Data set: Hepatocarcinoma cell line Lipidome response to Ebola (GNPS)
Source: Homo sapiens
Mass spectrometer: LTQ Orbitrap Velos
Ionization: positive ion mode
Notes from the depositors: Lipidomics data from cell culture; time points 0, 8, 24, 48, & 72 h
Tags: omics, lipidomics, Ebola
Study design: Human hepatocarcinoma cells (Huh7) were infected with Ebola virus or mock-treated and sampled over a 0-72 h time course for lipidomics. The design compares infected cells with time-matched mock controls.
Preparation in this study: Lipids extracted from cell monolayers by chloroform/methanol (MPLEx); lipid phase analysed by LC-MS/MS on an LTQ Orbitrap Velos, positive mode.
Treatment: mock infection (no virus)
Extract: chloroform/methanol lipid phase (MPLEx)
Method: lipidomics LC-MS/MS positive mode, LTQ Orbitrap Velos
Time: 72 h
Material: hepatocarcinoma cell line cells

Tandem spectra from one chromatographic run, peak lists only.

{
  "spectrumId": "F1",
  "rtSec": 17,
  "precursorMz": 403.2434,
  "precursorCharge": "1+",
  "data": [[197.150,12],[255.126,11],[271.029,20],[283.165,21],[305.087,15],[326.265,17],[327.065,12],[329.251,19],[357.234,13],[359.265,15],[367.310,14],[368.276,15],[385.155,100],[386.228,89]]
}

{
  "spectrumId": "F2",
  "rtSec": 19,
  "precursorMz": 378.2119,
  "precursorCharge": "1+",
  "data": [[97.064,62],[99.009,82],[111.093,36],[113.153,28],[115.101,65],[123.130,35],[141.076,24],[142.103,23],[157.145,36],[248.215,20],[343.208,21],[360.238,100],[361.231,91],[369.253,22]]
}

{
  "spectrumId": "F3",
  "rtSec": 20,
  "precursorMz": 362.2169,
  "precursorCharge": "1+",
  "data": [[97.042,21],[99.097,21],[113.036,17],[115.108,13],[123.057,13],[141.120,6],[157.141,13],[215.096,6],[232.239,8],[285.284,5],[311.283,5],[326.385,6],[327.254,9],[345.197,100]]
}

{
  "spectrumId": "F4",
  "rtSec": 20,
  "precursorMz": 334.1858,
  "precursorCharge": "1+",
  "data": [[97.117,22],[99.073,16],[101.039,25],[110.984,15],[113.024,15],[115.145,19],[157.024,13],[167.103,17],[169.163,30],[171.144,29],[274.208,14],[299.183,11],[316.204,37],[317.133,100]]
}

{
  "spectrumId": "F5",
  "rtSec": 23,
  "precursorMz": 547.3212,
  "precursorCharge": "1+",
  "data": [[311.317,14],[359.247,16],[415.035,12],[417.304,43],[427.174,26],[449.127,31],[459.388,18],[471.269,15],[487.168,20],[489.405,23],[512.351,35],[528.627,32],[529.302,100],[530.347,63]]
}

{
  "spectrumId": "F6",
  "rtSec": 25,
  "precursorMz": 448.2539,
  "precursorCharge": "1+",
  "data": [[99.031,19],[101.089,10],[109.132,11],[115.146,12],[123.090,18],[141.101,13],[157.135,17],[169.124,29],[204.137,13],[318.293,42],[371.212,12],[413.124,30],[430.433,28],[431.234,100]]
}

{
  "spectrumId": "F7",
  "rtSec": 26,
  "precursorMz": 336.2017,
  "data": [[97.099,14],[101.120,23],[115.052,9],[123.125,13],[131.101,13],[222.212,9],[248.053,8],[276.002,11],[278.186,10],[285.199,6],[300.291,9],[301.199,6],[318.211,100],[319.208,57]]
}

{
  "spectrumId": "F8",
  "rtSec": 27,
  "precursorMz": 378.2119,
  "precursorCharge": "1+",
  "data": [[95.132,27],[99.119,64],[101.005,35],[109.118,23],[111.124,43],[113.079,43],[115.091,57],[123.111,35],[141.147,29],[157.083,54],[248.229,38],[343.264,25],[360.243,100],[361.225,83]]
}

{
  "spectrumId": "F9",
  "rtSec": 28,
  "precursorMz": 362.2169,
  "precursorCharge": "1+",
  "data": [[97.066,17],[99.106,25],[101.137,7],[113.132,14],[115.117,8],[123.153,10],[141.106,8],[157.058,12],[181.131,7],[302.339,5],[326.372,5],[327.254,7],[344.327,16],[345.267,100]]
}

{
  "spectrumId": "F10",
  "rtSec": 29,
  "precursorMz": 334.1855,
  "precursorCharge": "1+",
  "data": [[101.074,30],[113.137,21],[115.107,23],[131.055,12],[157.104,24],[167.141,12],[169.059,24],[171.029,24],[215.186,14],[271.233,12],[274.254,13],[299.250,12],[316.195,60],[317.082,100]]
}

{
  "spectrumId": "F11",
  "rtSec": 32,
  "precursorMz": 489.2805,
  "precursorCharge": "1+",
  "data": [[283.128,14],[359.233,19],[369.270,27],[391.204,15],[401.144,9],[412.268,9],[429.238,14],[431.291,15],[445.325,15],[454.363,11],[471.279,100],[472.207,72],[480.129,13],[480.840,46]]
}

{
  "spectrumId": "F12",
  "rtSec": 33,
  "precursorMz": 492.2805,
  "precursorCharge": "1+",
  "data": [[111.126,25],[113.039,26],[114.998,16],[123.130,34],[157.140,25],[181.055,16],[362.222,71],[432.230,37],[457.247,34],[473.306,19],[474.481,100],[475.331,89],[483.774,15],[492.286,16]]
}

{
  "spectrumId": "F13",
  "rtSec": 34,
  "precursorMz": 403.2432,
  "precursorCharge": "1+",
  "data": [[123.120,13],[197.089,9],[271.146,24],[283.283,12],[305.113,11],[326.371,9],[329.293,18],[343.147,14],[367.241,14],[368.243,19],[375.334,11],[384.754,24],[385.370,100],[386.195,73]]
}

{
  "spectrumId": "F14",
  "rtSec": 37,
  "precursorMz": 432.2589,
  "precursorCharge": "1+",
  "data": [[97.118,5],[99.026,5],[111.096,4],[113.136,6],[123.033,5],[167.085,4],[171.131,4],[302.152,5],[355.228,7],[369.196,5],[381.356,5],[397.183,13],[414.377,11],[415.224,100]]
}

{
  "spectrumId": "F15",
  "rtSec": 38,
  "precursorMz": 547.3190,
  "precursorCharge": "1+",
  "data": [[311.376,20],[417.196,50],[427.291,15],[449.134,28],[459.403,19],[471.320,17],[487.302,21],[489.258,24],[501.310,21],[503.334,16],[511.369,18],[512.329,32],[529.167,100],[530.236,59]]
}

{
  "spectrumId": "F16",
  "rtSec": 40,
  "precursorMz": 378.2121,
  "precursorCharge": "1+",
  "data": [[97.126,38],[99.050,100],[101.127,23],[111.142,42],[113.141,37],[115.093,71],[123.090,41],[141.141,30],[157.026,74],[248.222,51],[318.381,20],[359.762,18],[360.368,50],[361.191,77]]
}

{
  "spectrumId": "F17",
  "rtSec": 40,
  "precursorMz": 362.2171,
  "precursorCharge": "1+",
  "data": [[97.133,14],[101.129,11],[109.121,5],[113.139,17],[115.130,6],[157.142,13],[215.149,4],[232.254,4],[295.204,9],[299.210,9],[326.402,5],[327.304,12],[344.360,18],[345.184,100]]
}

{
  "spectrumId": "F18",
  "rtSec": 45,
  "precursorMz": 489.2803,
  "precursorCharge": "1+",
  "data": [[255.194,12],[357.257,12],[359.153,16],[369.248,22],[391.134,10],[401.273,15],[429.178,22],[431.294,18],[445.271,10],[453.349,11],[454.299,19],[471.341,100],[472.363,63],[480.883,40]]
}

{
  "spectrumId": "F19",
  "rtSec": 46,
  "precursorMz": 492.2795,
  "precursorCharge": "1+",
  "data": [[111.046,15],[113.086,23],[115.082,11],[123.157,35],[157.134,20],[248.220,10],[362.148,78],[429.318,13],[432.308,32],[456.500,12],[457.377,40],[473.389,22],[474.371,80],[475.316,100]]
}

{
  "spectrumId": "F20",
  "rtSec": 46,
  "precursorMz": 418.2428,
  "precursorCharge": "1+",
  "data": [[289.256,14],[305.197,9],[321.122,10],[331.185,11],[345.258,9],[357.245,11],[359.270,26],[361.233,13],[373.255,14],[375.312,9],[383.342,15],[384.302,18],[401.286,100],[402.252,56]]
}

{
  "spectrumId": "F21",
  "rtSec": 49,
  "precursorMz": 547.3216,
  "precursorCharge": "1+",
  "data": [[237.030,15],[417.244,56],[427.329,24],[449.262,24],[459.345,21],[471.326,21],[473.388,16],[487.412,30],[501.394,23],[503.302,18],[512.357,34],[528.773,31],[529.427,100],[530.342,73]]
}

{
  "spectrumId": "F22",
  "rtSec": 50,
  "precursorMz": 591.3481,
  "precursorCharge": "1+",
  "data": [[347.143,15],[389.201,16],[401.157,16],[417.216,15],[461.286,51],[471.337,16],[493.116,33],[503.395,21],[531.326,29],[533.323,26],[556.323,28],[559.334,15],[573.225,100],[574.233,47]]
}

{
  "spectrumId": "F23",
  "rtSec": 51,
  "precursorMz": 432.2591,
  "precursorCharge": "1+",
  "data": [[197.107,7],[303.245,10],[323.108,6],[333.270,6],[335.147,9],[373.284,13],[375.318,7],[382.250,7],[387.352,13],[389.319,6],[397.240,9],[398.226,13],[415.227,93],[416.334,100]]
}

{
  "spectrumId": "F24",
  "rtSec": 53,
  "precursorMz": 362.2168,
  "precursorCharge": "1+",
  "data": [[95.051,7],[97.046,13],[99.100,20],[101.025,11],[111.091,13],[113.005,16],[115.127,10],[123.091,11],[157.103,14],[232.152,8],[299.239,5],[327.079,10],[344.339,22],[345.161,100]]
}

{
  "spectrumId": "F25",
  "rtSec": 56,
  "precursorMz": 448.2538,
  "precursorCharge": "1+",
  "data": [[99.075,21],[109.108,10],[113.061,15],[115.094,12],[123.111,15],[141.143,9],[157.158,16],[169.150,28],[204.142,10],[318.183,32],[381.297,9],[413.369,24],[430.332,29],[431.238,100]]
}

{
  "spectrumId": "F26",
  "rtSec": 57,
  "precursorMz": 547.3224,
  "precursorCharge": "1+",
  "data": [[303.222,18],[311.233,38],[417.267,84],[427.224,23],[449.200,39],[459.325,19],[487.297,33],[489.358,25],[501.430,19],[511.596,13],[512.393,25],[528.666,31],[529.373,100],[530.299,81]]
}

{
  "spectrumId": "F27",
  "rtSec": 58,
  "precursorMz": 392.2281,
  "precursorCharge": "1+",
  "data": [[97.020,16],[99.123,24],[111.029,15],[113.070,27],[115.135,16],[139.035,11],[157.006,29],[165.141,9],[262.207,12],[332.259,12],[341.104,12],[357.248,32],[374.280,69],[375.189,100]]
}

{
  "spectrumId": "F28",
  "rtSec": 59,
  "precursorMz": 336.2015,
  "data": [[97.100,9],[123.148,14],[137.137,12],[222.238,8],[248.240,7],[276.253,10],[278.308,13],[285.170,7],[290.344,12],[292.266,7],[300.188,8],[301.256,10],[318.225,100],[319.214,36]]
}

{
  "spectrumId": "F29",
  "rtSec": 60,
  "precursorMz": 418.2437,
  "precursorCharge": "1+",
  "data": [[92.993,57],[105.997,53],[113.059,100],[126.053,51],[137.097,63],[166.871,61],[193.082,90],[219.101,52],[246.124,54],[274.332,61],[401.293,87]]
}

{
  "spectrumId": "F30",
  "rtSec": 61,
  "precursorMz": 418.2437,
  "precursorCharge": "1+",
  "data": [[111.058,7],[123.166,9],[321.159,8],[331.324,9],[345.206,12],[347.184,8],[359.286,10],[361.429,14],[373.270,13],[375.266,9],[383.409,14],[384.285,10],[401.299,100],[402.263,53]]
}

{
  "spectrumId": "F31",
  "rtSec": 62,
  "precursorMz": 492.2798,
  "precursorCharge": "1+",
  "data": [[111.093,19],[113.040,22],[115.083,19],[122.990,40],[157.157,16],[247.987,17],[362.309,50],[429.287,16],[432.343,34],[456.490,14],[457.268,26],[473.305,20],[474.365,80],[475.233,100]]
}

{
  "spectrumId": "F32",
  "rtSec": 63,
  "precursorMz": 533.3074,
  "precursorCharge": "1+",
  "data": [[123.100,14],[343.182,16],[403.207,41],[413.189,24],[435.168,20],[445.277,16],[459.359,18],[473.252,22],[475.378,22],[489.384,15],[498.375,27],[515.315,100],[516.358,61],[524.980,55]]
}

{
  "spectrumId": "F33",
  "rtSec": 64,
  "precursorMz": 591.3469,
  "data": [[255.076,13],[329.204,15],[461.227,71],[471.321,14],[493.215,24],[497.369,15],[503.331,29],[515.387,14],[517.373,21],[531.310,25],[533.428,26],[556.331,24],[573.285,100],[574.347,35]]
}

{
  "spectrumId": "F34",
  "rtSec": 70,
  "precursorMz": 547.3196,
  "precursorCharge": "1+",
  "data": [[311.251,15],[357.297,14],[417.340,37],[449.327,22],[459.356,13],[483.807,10],[487.184,22],[489.241,24],[503.364,19],[511.379,11],[512.324,19],[529.286,100],[530.323,41],[536.414,11]]
}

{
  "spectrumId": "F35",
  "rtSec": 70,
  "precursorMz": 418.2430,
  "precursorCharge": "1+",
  "data": [[93.883,49],[99.044,60],[123.080,100],[131.907,51],[164.930,54],[192.783,55],[205.148,45],[206.816,45],[232.995,47],[262.718,52],[307.371,46],[359.179,47],[371.252,52],[401.305,51]]
}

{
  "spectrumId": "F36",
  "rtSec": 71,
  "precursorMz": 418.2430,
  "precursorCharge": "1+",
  "data": [[123.110,9],[275.210,9],[299.196,10],[317.254,9],[355.315,10],[356.228,8],[359.263,16],[361.380,9],[373.323,13],[375.236,9],[383.240,15],[384.278,10],[401.250,100],[402.216,41]]
}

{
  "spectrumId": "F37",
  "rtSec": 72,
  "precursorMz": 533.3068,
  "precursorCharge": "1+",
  "data": [[343.244,19],[403.276,24],[435.081,23],[445.371,14],[457.309,14],[473.015,24],[475.359,24],[487.316,14],[489.272,14],[497.391,15],[498.321,24],[515.286,100],[516.318,52],[524.891,60]]
}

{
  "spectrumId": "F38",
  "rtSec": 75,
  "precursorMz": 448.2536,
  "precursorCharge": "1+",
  "data": [[99.039,21],[109.105,16],[115.028,24],[123.058,16],[157.080,20],[169.047,30],[187.021,11],[204.189,13],[318.254,40],[371.244,14],[413.110,31],[429.407,13],[430.464,35],[431.297,100]]
}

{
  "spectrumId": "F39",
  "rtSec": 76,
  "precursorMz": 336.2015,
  "data": [[97.087,9],[115.141,11],[123.162,8],[164.144,8],[222.091,9],[274.301,7],[276.134,10],[278.129,10],[290.261,7],[294.312,6],[300.241,9],[308.293,6],[318.190,100],[319.193,35]]
}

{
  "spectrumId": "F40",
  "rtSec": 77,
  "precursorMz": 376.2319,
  "data": [[97.038,13],[99.042,29],[109.100,6],[111.053,6],[113.101,9],[123.115,9],[141.137,8],[155.097,5],[157.038,43],[169.100,6],[331.227,8],[341.074,41],[358.403,24],[359.129,100]]
}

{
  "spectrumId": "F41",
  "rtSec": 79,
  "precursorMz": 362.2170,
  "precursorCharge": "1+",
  "data": [[97.135,14],[101.079,9],[111.122,6],[113.126,12],[115.150,6],[123.133,7],[137.067,3],[157.133,12],[181.068,4],[295.261,6],[317.346,3],[327.236,9],[344.267,18],[345.171,100]]
}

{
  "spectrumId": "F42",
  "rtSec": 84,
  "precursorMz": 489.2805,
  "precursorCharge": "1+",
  "data": [[321.253,6],[359.281,19],[369.285,14],[385.303,11],[391.088,18],[401.347,13],[429.285,11],[431.391,17],[445.465,9],[453.361,9],[454.335,16],[471.294,100],[472.265,51],[480.913,62]]
}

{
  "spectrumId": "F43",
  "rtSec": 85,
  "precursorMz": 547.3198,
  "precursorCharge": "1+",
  "data": [[208.891,13],[311.321,15],[343.242,13],[417.254,59],[427.250,12],[449.197,22],[459.311,13],[484.397,12],[487.306,20],[489.426,22],[503.466,15],[512.350,35],[529.197,100],[530.295,61]]
}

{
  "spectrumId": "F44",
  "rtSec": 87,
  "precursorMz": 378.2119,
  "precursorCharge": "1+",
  "data": [[95.072,18],[99.070,75],[101.027,32],[113.153,37],[115.099,52],[123.159,43],[141.145,31],[142.176,19],[157.146,46],[248.134,62],[318.332,25],[343.150,21],[360.097,85],[361.245,100]]
}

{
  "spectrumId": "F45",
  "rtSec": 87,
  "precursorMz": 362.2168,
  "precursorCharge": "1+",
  "data": [[97.078,14],[99.027,21],[101.119,11],[113.087,16],[115.122,9],[137.108,7],[141.149,6],[157.132,15],[181.140,7],[285.337,4],[295.268,5],[327.167,11],[344.396,21],[345.247,100]]
}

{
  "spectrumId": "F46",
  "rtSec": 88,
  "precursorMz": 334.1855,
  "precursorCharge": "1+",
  "data": [[99.023,12],[101.057,29],[111.065,14],[113.104,19],[115.104,15],[149.048,21],[157.059,20],[167.188,24],[169.107,16],[171.144,18],[270.968,13],[289.047,11],[316.205,68],[317.086,100]]
}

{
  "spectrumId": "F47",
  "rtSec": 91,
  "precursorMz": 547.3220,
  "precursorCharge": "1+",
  "data": [[311.342,16],[357.244,18],[417.246,59],[427.330,28],[449.193,32],[459.235,35],[487.242,32],[489.350,26],[503.380,20],[511.338,23],[512.387,46],[528.757,38],[529.389,100],[530.347,71]]
}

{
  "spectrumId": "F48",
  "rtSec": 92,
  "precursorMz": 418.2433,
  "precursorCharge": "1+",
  "data": [[123.158,6],[299.104,7],[321.236,8],[331.339,10],[341.300,8],[345.392,8],[359.277,16],[361.299,9],[373.395,11],[375.336,7],[383.303,10],[384.335,9],[401.244,100],[402.234,45]]
}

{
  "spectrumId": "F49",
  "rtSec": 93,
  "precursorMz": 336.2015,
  "data": [[101.112,10],[123.155,13],[131.172,11],[218.242,21],[222.255,8],[258.194,9],[276.205,19],[277.326,8],[278.207,16],[285.244,9],[300.298,12],[301.214,10],[318.213,100],[319.186,38]]
}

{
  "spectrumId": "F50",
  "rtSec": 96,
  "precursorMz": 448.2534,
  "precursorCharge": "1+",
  "data": [[97.067,13],[99.017,19],[109.092,13],[113.032,13],[115.038,12],[123.078,16],[141.076,15],[157.194,13],[169.062,30],[318.207,40],[371.240,13],[413.226,28],[430.346,31],[431.208,100]]
}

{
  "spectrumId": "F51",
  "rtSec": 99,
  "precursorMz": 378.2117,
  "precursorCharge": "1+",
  "data": [[97.033,48],[99.085,65],[101.028,22],[111.108,29],[113.058,52],[115.067,73],[123.141,62],[155.127,22],[157.109,36],[248.142,45],[318.232,21],[343.282,26],[360.217,80],[361.125,100]]
}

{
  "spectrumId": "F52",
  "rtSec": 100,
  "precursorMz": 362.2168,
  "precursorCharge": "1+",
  "data": [[97.102,18],[98.999,21],[101.123,12],[111.097,6],[113.073,13],[115.037,8],[123.081,11],[157.085,16],[215.000,5],[302.101,8],[317.174,5],[327.246,9],[344.211,22],[345.164,100]]
}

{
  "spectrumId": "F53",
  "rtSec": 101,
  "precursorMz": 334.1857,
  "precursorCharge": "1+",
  "data": [[97.118,40],[99.130,19],[101.101,32],[113.110,22],[123.115,13],[141.102,13],[149.026,19],[157.055,26],[167.131,28],[169.153,18],[171.149,29],[299.284,26],[316.153,82],[317.235,100]]
}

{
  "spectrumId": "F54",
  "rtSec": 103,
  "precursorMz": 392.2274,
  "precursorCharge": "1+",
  "data": [[97.114,22],[99.076,25],[113.110,31],[115.108,19],[123.112,11],[131.065,11],[149.085,12],[157.184,21],[329.369,12],[332.228,12],[341.149,11],[357.205,30],[374.310,76],[375.261,100]]
}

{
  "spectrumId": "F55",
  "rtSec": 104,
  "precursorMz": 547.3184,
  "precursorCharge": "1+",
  "data": [[311.243,23],[373.938,12],[415.265,18],[417.277,48],[427.214,22],[459.256,18],[471.344,12],[487.190,24],[489.251,25],[503.397,15],[511.424,16],[512.361,24],[529.280,100],[530.353,49]]
}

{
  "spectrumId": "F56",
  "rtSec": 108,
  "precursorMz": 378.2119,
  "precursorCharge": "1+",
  "data": [[97.111,58],[99.098,85],[100.963,43],[111.113,29],[113.126,61],[115.041,97],[137.121,27],[139.110,19],[141.165,54],[142.167,27],[156.985,76],[248.164,44],[360.297,100],[361.210,91]]
}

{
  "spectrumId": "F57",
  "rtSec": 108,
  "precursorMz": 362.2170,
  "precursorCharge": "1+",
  "data": [[101.074,7],[111.145,7],[113.151,14],[115.057,7],[123.119,12],[139.120,4],[141.137,5],[157.114,14],[181.123,6],[232.214,9],[285.211,4],[327.266,9],[344.391,23],[345.222,100]]
}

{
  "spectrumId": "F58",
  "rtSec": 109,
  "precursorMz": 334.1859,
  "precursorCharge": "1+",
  "data": [[99.099,11],[101.097,31],[109.076,21],[115.119,22],[123.143,16],[149.149,15],[157.040,20],[169.094,21],[171.136,14],[204.181,10],[257.199,8],[299.275,13],[316.175,43],[317.175,100]]
}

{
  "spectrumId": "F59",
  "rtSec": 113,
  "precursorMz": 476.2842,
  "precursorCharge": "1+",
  "data": [[99.101,4],[111.106,4],[113.107,8],[123.039,8],[141.135,4],[157.031,9],[346.247,14],[399.203,12],[413.191,4],[416.247,4],[441.151,19],[457.324,7],[458.501,21],[459.252,100]]
}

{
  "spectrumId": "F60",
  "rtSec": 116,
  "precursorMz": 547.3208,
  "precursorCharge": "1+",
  "data": [[269.155,14],[361.349,13],[417.300,55],[427.221,23],[447.278,13],[449.166,30],[459.354,20],[473.347,18],[487.324,24],[489.400,21],[501.525,16],[512.404,28],[529.158,100],[530.310,64]]
}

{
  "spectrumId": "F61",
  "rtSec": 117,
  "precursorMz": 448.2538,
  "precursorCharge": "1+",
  "data": [[97.036,15],[99.023,24],[109.087,15],[113.094,18],[115.079,20],[123.061,15],[157.188,16],[169.089,36],[204.168,14],[318.185,46],[413.239,32],[429.440,18],[430.402,37],[431.315,100]]
}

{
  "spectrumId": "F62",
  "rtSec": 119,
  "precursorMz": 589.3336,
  "data": [[327.153,12],[399.292,17],[401.223,14],[403.275,14],[459.284,48],[469.225,25],[491.087,32],[501.324,17],[513.288,13],[529.390,20],[531.385,18],[554.494,24],[571.227,100],[572.288,44]]
}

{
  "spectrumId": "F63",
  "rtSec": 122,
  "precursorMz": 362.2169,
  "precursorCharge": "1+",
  "data": [[95.127,4],[97.083,18],[99.004,26],[101.063,7],[111.031,10],[113.032,18],[115.093,8],[123.066,10],[141.117,6],[157.136,7],[215.157,5],[327.233,13],[344.148,28],[345.141,100]]
}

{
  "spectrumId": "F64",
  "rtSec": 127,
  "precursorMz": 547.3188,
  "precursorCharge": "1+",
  "data": [[255.146,12],[311.235,21],[417.213,64],[427.225,22],[449.150,27],[459.307,12],[473.253,13],[487.133,36],[489.289,22],[503.452,16],[511.410,14],[512.288,24],[529.238,100],[530.227,68]]
}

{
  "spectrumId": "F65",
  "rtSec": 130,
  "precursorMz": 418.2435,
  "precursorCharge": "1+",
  "data": [[99.107,7],[157.066,7],[275.155,14],[291.359,7],[299.261,16],[359.253,24],[361.290,12],[363.236,9],[373.261,18],[375.411,9],[383.322,16],[384.260,16],[401.266,100],[402.275,58]]
}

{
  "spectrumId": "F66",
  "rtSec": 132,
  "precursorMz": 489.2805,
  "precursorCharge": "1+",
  "data": [[123.158,9],[359.292,11],[369.240,20],[391.120,11],[401.300,11],[429.269,9],[431.336,13],[443.396,10],[453.363,16],[454.418,23],[470.282,9],[471.362,100],[472.311,70],[480.855,42]]
}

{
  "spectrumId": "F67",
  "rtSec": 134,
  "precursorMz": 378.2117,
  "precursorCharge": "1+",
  "data": [[99.044,51],[111.108,25],[113.021,38],[115.143,29],[123.162,37],[141.088,31],[142.148,15],[157.066,51],[231.170,13],[248.174,41],[290.247,12],[343.270,14],[360.264,100],[361.165,79]]
}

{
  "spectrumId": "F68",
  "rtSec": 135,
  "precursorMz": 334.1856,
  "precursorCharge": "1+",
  "data": [[97.062,39],[99.127,26],[109.060,16],[113.124,27],[149.042,17],[157.102,25],[167.054,20],[169.132,43],[171.183,19],[229.257,14],[274.214,14],[299.196,11],[316.238,72],[317.215,100]]
}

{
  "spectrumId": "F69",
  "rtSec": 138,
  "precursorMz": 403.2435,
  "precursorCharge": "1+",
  "data": [[211.108,6],[271.226,8],[283.221,14],[304.970,6],[329.203,12],[340.226,6],[343.248,6],[345.236,7],[357.297,7],[367.241,12],[368.231,8],[375.209,6],[385.188,99],[386.186,100]]
}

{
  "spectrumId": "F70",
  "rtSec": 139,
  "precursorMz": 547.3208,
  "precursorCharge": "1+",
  "data": [[311.256,9],[417.237,31],[427.124,11],[449.145,12],[459.325,11],[487.283,22],[489.410,8],[501.444,7],[503.424,12],[511.391,8],[512.299,18],[529.253,100],[530.316,49],[538.060,9]]
}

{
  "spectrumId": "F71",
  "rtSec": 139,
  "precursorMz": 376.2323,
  "data": [[99.118,36],[109.127,7],[113.117,13],[115.050,8],[123.107,8],[125.116,6],[157.130,46],[169.066,10],[246.117,7],[299.043,8],[313.226,7],[341.208,39],[358.252,29],[359.208,100]]
}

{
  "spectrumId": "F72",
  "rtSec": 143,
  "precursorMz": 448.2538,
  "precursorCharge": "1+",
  "data": [[99.060,23],[109.122,14],[113.113,16],[115.027,21],[123.089,20],[141.025,15],[157.066,16],[169.112,27],[204.166,16],[318.220,43],[413.200,33],[429.318,16],[430.329,46],[431.218,100]]
}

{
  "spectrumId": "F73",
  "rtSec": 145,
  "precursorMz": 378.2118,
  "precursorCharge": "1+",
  "data": [[97.123,41],[101.102,28],[111.073,24],[113.076,44],[115.012,52],[123.085,33],[139.159,16],[157.156,44],[231.188,24],[248.199,58],[320.350,21],[334.267,14],[360.238,99],[361.175,100]]
}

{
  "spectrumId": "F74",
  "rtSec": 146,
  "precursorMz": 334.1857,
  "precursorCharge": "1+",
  "data": [[99.139,23],[101.078,29],[109.120,17],[113.126,24],[114.998,27],[148.999,20],[157.130,19],[167.094,22],[169.131,20],[171.151,30],[290.348,12],[299.210,14],[316.224,49],[317.196,100]]
}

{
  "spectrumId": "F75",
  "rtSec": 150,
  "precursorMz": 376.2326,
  "data": [[99.040,45],[109.068,6],[111.043,7],[113.098,13],[115.059,7],[123.100,9],[125.167,7],[141.138,8],[157.040,58],[169.119,8],[299.032,6],[341.164,35],[357.357,8],[359.189,100]]
}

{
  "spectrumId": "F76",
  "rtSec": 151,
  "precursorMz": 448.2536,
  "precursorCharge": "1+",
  "data": [[97.126,15],[99.065,17],[109.123,12],[113.038,14],[115.024,18],[123.137,19],[141.028,15],[157.145,15],[169.081,35],[204.194,18],[318.222,52],[413.216,32],[430.482,47],[431.284,100]]
}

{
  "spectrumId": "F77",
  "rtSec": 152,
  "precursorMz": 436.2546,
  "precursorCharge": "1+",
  "data": [[97.057,15],[99.077,41],[111.141,15],[123.105,19],[141.073,20],[156.972,38],[375.307,15],[376.278,25],[377.245,20],[378.296,18],[401.312,25],[417.397,41],[418.422,100],[419.281,49]]
}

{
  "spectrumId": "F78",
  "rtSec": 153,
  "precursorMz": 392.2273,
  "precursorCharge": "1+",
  "data": [[97.114,20],[99.031,28],[113.094,21],[115.091,21],[157.152,24],[171.157,18],[262.253,19],[320.247,33],[337.069,47],[357.308,41],[373.421,18],[374.279,58],[375.192,100],[384.247,31]]
}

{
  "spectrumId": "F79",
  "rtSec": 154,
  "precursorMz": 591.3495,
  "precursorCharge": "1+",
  "data": [[403.291,18],[419.316,13],[461.247,87],[491.292,14],[503.375,33],[515.310,14],[517.391,19],[531.233,44],[533.338,42],[547.191,19],[556.449,33],[573.284,100],[574.421,40],[582.696,16]]
}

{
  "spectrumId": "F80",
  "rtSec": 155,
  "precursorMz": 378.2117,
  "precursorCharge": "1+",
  "data": [[95.120,20],[99.136,70],[111.141,52],[113.084,48],[115.155,65],[123.120,31],[141.144,39],[157.109,50],[231.112,22],[248.184,69],[318.286,20],[343.234,29],[360.279,100],[361.261,65]]
}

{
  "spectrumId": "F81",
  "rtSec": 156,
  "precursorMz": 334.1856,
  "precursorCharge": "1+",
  "data": [[101.101,35],[109.090,22],[111.025,31],[113.125,27],[115.147,23],[123.139,16],[149.072,18],[157.039,20],[167.052,24],[169.074,29],[171.137,25],[299.129,21],[316.316,72],[317.178,100]]
}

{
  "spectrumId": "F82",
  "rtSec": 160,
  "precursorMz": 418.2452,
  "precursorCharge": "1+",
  "data": [[199.254,20],[269.121,15],[289.142,12],[305.191,11],[319.204,16],[331.275,18],[337.082,41],[345.265,12],[359.301,52],[361.303,15],[375.052,16],[383.292,14],[401.223,100],[402.291,39]]
}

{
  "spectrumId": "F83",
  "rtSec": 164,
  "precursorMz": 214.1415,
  "data": [[84.102,6],[88.034,7],[98.117,5],[137.150,5],[151.010,6],[155.184,16],[166.176,5],[170.098,5],[171.122,17],[182.104,7],[185.109,10],[186.115,5],[196.161,62],[197.150,100]]
}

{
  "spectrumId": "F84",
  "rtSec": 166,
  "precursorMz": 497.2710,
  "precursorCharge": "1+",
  "data": [[237.123,31],[251.154,30],[253.165,57],[309.178,29],[323.149,24],[325.162,28],[365.313,25],[367.147,100],[383.184,26],[409.229,57],[415.159,57],[423.353,29],[437.258,56],[479.284,44]]
}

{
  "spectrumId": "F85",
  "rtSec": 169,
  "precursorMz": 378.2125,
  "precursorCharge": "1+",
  "data": [[99.096,44],[101.073,33],[111.068,31],[113.043,35],[115.134,39],[123.122,40],[157.156,19],[248.260,49],[289.319,33],[290.258,31],[318.278,35],[359.439,40],[360.308,100],[361.309,77]]
}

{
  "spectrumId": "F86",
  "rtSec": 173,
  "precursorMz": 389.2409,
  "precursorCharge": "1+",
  "data": [[185.058,5],[199.134,22],[243.130,12],[245.235,3],[288.164,100],[314.317,9],[329.163,6],[331.141,3],[357.182,7],[371.218,16],[372.285,10]]
}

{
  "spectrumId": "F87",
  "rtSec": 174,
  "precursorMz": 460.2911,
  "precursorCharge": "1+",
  "data": [[100.109,100],[123.022,5],[157.084,4],[330.249,20],[343.257,4],[361.302,4],[383.276,6],[386.197,3],[404.293,5],[409.250,3],[425.184,13],[441.290,4],[442.318,13],[443.245,53]]
}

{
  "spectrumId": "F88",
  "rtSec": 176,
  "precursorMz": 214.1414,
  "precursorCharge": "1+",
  "data": [[98.929,3],[140.001,5],[154.197,12],[157.140,4],[158.019,5],[170.134,7],[178.159,7],[196.129,55],[197.116,100]]
}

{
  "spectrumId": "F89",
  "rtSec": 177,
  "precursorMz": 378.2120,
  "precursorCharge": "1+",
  "data": [[97.121,32],[99.094,92],[111.104,40],[113.042,37],[115.063,37],[123.152,44],[141.156,41],[142.127,21],[155.088,23],[157.155,48],[248.092,38],[342.996,25],[360.228,100],[361.228,53]]
}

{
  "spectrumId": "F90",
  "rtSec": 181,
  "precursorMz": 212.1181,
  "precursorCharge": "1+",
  "data": [[97.971,12],[100.083,21],[130.168,6],[137.984,8],[151.120,27],[153.189,23],[166.156,21],[169.212,39],[184.183,15],[194.191,100],[195.173,8],[196.038,23]]
}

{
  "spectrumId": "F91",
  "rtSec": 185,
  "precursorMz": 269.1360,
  "data": [[109.133,14],[123.075,19],[151.193,6],[169.166,8],[181.200,14],[191.131,9],[195.127,7],[209.110,19],[211.213,9],[223.174,18],[233.267,28],[241.284,5],[251.181,100],[252.270,7]]
}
